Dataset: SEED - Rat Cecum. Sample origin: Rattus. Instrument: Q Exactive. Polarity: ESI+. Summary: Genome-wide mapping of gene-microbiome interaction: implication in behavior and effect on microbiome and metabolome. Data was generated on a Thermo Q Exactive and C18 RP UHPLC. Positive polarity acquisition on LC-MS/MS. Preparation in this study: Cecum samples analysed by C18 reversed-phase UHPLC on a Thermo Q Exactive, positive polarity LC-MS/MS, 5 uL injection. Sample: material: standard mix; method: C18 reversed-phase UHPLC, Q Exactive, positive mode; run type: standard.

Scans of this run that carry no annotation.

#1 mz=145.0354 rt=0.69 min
122.0193; 999 / 121.9662; 445 / 84.9599; 195 / 97.0081; 82 / 79.0215; 74 / 62.9297; 68 / 95.0162; 65 / 140.0301; 60

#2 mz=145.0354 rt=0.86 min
122.0193; 999 / 121.9661; 306 / 84.9599; 217 / 97.0078; 95 / 79.0213; 80 / 62.9296; 57

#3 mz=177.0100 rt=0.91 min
149.0123; 999 / 167.0230; 378 / 131.0017; 323 / 56.9655; 213 / 177.0071; 60 / 119.0499; 51

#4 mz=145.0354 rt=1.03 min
122.0193; 999 / 121.9662; 399 / 84.9598; 231 / 79.0211; 120 / 97.0077; 76 / 95.0159; 74 / 93.0368; 65 / 62.9295; 63 / 103.9559; 51

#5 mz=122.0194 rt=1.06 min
122.0193; 999 / 116.9662; 305 / 72.9374; 179 / 97.0077; 174 / 80.9452; 115 / 62.9295; 67 / 90.9477; 66 / 95.0490; 61 / 78.9973; 43 / 99.0033; 37 / 79.0546; 34 / 104.0089; 28 / 113.9639; 17 / 105.0335; 15 / 103.9552; 14 / 98.9557; 13 / 108.9583; 12

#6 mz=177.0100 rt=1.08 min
149.0123; 999 / 167.0229; 360 / 56.9653; 224 / 131.0019; 206 / 177.0074; 63

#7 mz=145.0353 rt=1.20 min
122.0193; 999 / 121.9661; 328 / 84.9599; 160 / 79.0212; 106 / 97.0074; 82 / 93.0367; 61 / 95.0160; 60 / 62.9295; 52

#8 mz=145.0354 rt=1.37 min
122.0193; 999 / 121.9662; 376 / 84.9598; 157 / 79.0213; 84 / 97.0077; 77 / 62.9295; 57 / 103.9556; 53 / 95.0159; 51 / 93.0365; 49

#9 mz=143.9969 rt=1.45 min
84.9598; 999 / 122.0192; 574 / 121.9661; 213 / 102.9703; 197 / 134.0128; 80 / 98.0966; 77 / 120.9807; 58 / 97.0076; 54 / 116.0017; 52

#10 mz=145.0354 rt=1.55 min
122.0193; 999 / 121.9662; 355 / 84.9598; 124 / 79.0213; 111 / 97.0077; 91 / 95.0162; 69 / 93.0370; 56 / 140.0304; 55 / 62.9297; 52

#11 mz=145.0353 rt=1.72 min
122.0193; 999 / 121.9661; 330 / 84.9598; 147 / 79.0212; 90 / 95.0160; 72 / 97.0076; 71 / 62.9294; 51

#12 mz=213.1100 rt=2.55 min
213.1132; 999 / 88.0759; 43 / 129.0483; 40 / 137.9928; 33 / 84.9602; 32 / 79.9367; 31 / 196.2291; 30 / 56.0159; 26

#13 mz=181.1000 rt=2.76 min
181.1015; 999 / 166.0777; 687 / 164.0819; 357 / 165.0690; 295 / 176.9808; 209 / 140.0683; 79 / 135.0443; 61 / 123.0804; 58 / 153.0701; 54 / 179.0852; 47 / 121.1010; 46 / 104.9895; 40 / 101.9825; 37 / 56.8908; 34

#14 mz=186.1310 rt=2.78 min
163.1150; 999 / 93.0367; 561 / 79.0212; 537 / 95.0159; 392 / 61.0109; 303 / 145.1046; 154 / 77.0057; 130 / 75.0264; 124 / 62.9902; 91 / 81.0004; 48 / 107.0524; 48 / 181.1253; 45

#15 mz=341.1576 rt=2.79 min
341.1589; 999 / 197.0788; 415 / 253.1413; 131 / 80.9482; 102 / 235.1313; 85 / 300.3669; 67 / 233.2905; 62 / 125.8292; 62 / 107.0889; 58 / 192.8396; 55

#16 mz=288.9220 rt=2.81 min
90.9767; 999 / 171.0141; 605 / 220.9346; 251 / 166.0975; 70 / 155.0190; 69 / 153.0050; 51 / 271.1532; 47 / 124.0871; 47 / 202.7958; 44

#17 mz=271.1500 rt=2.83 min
156.0115; 999 / 271.1524; 573 / 108.0444; 293

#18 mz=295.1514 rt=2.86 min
295.1519; 999 / 90.9768; 119 / 237.1110; 94 / 229.2306; 53 / 60.9301; 51 / 99.0727; 48 / 263.8236; 46 / 114.1186; 44 / 52.9725; 39

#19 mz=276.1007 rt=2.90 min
168.9909; 999 / 184.9857; 703 / 253.0846; 650 / 276.0999; 208 / 175.0019; 175 / 170.9711; 69 / 271.2930; 50 / 103.0067; 42 / 251.7441; 41 / 181.1327; 40

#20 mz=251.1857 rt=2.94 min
193.0842; 999 / 59.0496; 973 / 191.0700; 640 / 182.9575; 489 / 66.9774; 480

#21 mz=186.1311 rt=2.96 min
163.1150; 999 / 79.0212; 549 / 95.0160; 531 / 93.0367; 526 / 61.0109; 305 / 145.1044; 209 / 75.0264; 201 / 107.0521; 159 / 77.0056; 108 / 181.1255; 93 / 62.9902; 92 / 81.0003; 64

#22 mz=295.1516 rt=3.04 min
295.1516; 999 / 237.1095; 120 / 90.9768; 64 / 74.9714; 55 / 52.9363; 52 / 82.0342; 51

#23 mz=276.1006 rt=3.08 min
168.9906; 999 / 253.0850; 721 / 184.9860; 583 / 276.1013; 231 / 175.0013; 230 / 170.9702; 58 / 230.2603; 45 / 189.8253; 40

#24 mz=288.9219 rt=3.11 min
171.0140; 999 / 90.9767; 875 / 220.9343; 221 / 153.0047; 182 / 239.1147; 180 / 158.0083; 149 / 155.0203; 143 / 166.0985; 141 / 157.0158; 66 / 156.0125; 60

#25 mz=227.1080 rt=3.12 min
90.9767; 999 / 227.1081; 356 / 95.0157; 50 / 157.0609; 46 / 158.9637; 45

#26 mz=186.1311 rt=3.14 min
163.1150; 999 / 95.0160; 633 / 79.0212; 602 / 93.0368; 536 / 61.0109; 332 / 75.0264; 275 / 145.1045; 234 / 77.0056; 146 / 107.0523; 144 / 164.1167; 96 / 62.9902; 88 / 81.0005; 88 / 121.0679; 85 / 96.9955; 66 / 83.0856; 63 / 186.1295; 58

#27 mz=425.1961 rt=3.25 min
425.1983; 999 / 407.1866; 382 / 144.0352; 54 / 89.0223; 54

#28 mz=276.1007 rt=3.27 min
168.9909; 999 / 184.9859; 655 / 253.0847; 543 / 175.0015; 251 / 276.1004; 232 / 170.9697; 47 / 156.9915; 41

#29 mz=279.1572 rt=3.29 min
279.1570; 999 / 80.9480; 845 / 69.9203; 61 / 70.0930; 57

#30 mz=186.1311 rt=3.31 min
163.1150; 999 / 93.0367; 545 / 79.0212; 495 / 95.0160; 352 / 61.0109; 254 / 145.1044; 219 / 75.0263; 171 / 107.0524; 120 / 77.0055; 111 / 81.0005; 80 / 164.1171; 71 / 62.9901; 54 / 121.0682; 53 / 96.9951; 48 / 186.1304; 43 / 181.1254; 42
